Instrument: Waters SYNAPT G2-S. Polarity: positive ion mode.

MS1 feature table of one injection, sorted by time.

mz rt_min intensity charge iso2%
182.040 12.35 4.6e2 - -
118.386 12.35 4.5e2 - -
115.253 12.35 4.3e2 - -
116.086 12.35 4.1e2 - -
299.108 12.35 3.8e2 - -
186.155 12.35 2.8e2 - -
114.095 12.37 4.6e2 - -
182.233 12.37 4.5e2 - -
114.041 12.37 4.5e2 - -
115.212 12.37 3.9e2 - -
182.461 12.39 4.0e2 - -
116.674 12.39 3.6e2 - -
181.993 12.39 3.3e2 - -
180.600 12.41 3.8e2 - -
118.459 12.41 3.1e2 - -
115.569 12.43 3.6e2 - -
118.236 12.43 3.5e2 - -
759.218 12.43 3.3e2 - -
114.035 12.43 2.7e2 - -
120.507 12.46 4.0e2 - -
315.083 12.46 2.5e2 - -
116.018 12.48 4.6e2 - -
117.924 12.48 3.3e2 - -
118.347 12.50 4.7e2 - -
182.247 12.50 4.4e2 - -
116.860 12.51 2.6e2 - -
182.055 12.53 4.7e2 - -
115.275 12.53 4.6e2 - -
182.891 12.55 4.2e2 - -
114.126 12.55 3.9e2 - -
186.022 12.55 3.7e2 - -
182.150 12.55 3.1e2 - -
113.942 12.57 4.2e2 - -
116.339 12.57 3.8e2 - -
182.214 12.57 3.6e2 - -
115.228 12.58 3.6e2 - -
118.281 12.58 3.6e2 - -
115.480 12.58 3.5e2 - -
182.797 12.58 3.4e2 - -
182.145 12.60 4.4e2 - -
118.309 12.60 3.9e2 - -
182.467 12.60 3.0e2 - -
115.999 12.62 4.2e2 - -
116.683 12.62 2.8e2 - -
116.333 12.62 2.8e2 - -
118.322 12.63 4.4e2 - -
118.336 12.63 4.2e2 - -
114.015 12.63 3.3e2 - -
115.174 12.63 3.0e2 - -
115.365 12.66 4.7e2 - -
182.849 12.66 4.0e2 - -
118.428 12.66 3.4e2 - -
114.163 12.68 4.2e2 - -
180.356 12.70 4.7e2 - -
118.254 12.71 3.6e2 - -
182.132 12.73 3.7e2 - -
115.913 12.73 2.9e2 - -
124.086 12.75 3.1e2 - -
114.085 12.77 3.9e2 - -
182.158 12.77 3.8e2 - -
118.185 12.77 3.7e2 - -
458.470 12.77 3.0e2 - -
180.427 12.77 2.5e2 - -
114.038 12.78 3.5e2 - -
120.531 12.80 4.5e2 - -
180.497 12.80 4.1e2 - -
115.996 12.80 3.6e2 - -
182.028 12.83 3.3e2 - -
124.024 12.85 4.6e2 - -
182.558 12.85 4.4e2 - -
115.259 12.85 4.2e2 - -
115.586 12.85 4.1e2 - -
114.016 12.85 4.1e2 - -
182.077 12.85 2.6e2 - -
182.806 12.87 4.5e2 - -
116.622 12.89 4.6e2 - -
182.599 12.89 4.4e2 - -
114.050 12.89 4.3e2 - -
182.743 12.89 3.9e2 - -
115.530 12.89 3.8e2 - -
183.945 12.89 3.1e2 - -
610.181 12.90 4.2e2 - -
115.595 12.90 3.3e2 - -
115.271 12.90 3.3e2 - -
113.913 12.90 3.2e2 - -
114.091 12.90 3.1e2 - -
116.855 12.90 2.6e2 - -
182.257 12.93 4.1e2 - -
315.082 12.93 3.4e2 - -
118.317 12.93 3.1e2 - -
118.431 12.93 2.7e2 - -
115.909 12.95 4.2e2 - -
182.554 12.95 3.4e2 - -
181.995 12.97 3.8e2 - -
115.457 12.98 3.1e2 - -
115.582 12.98 3.1e2 - -
118.447 13.00 4.5e2 - -
114.138 13.00 3.9e2 - -
114.058 13.00 3.2e2 - -
115.602 13.02 4.5e2 - -
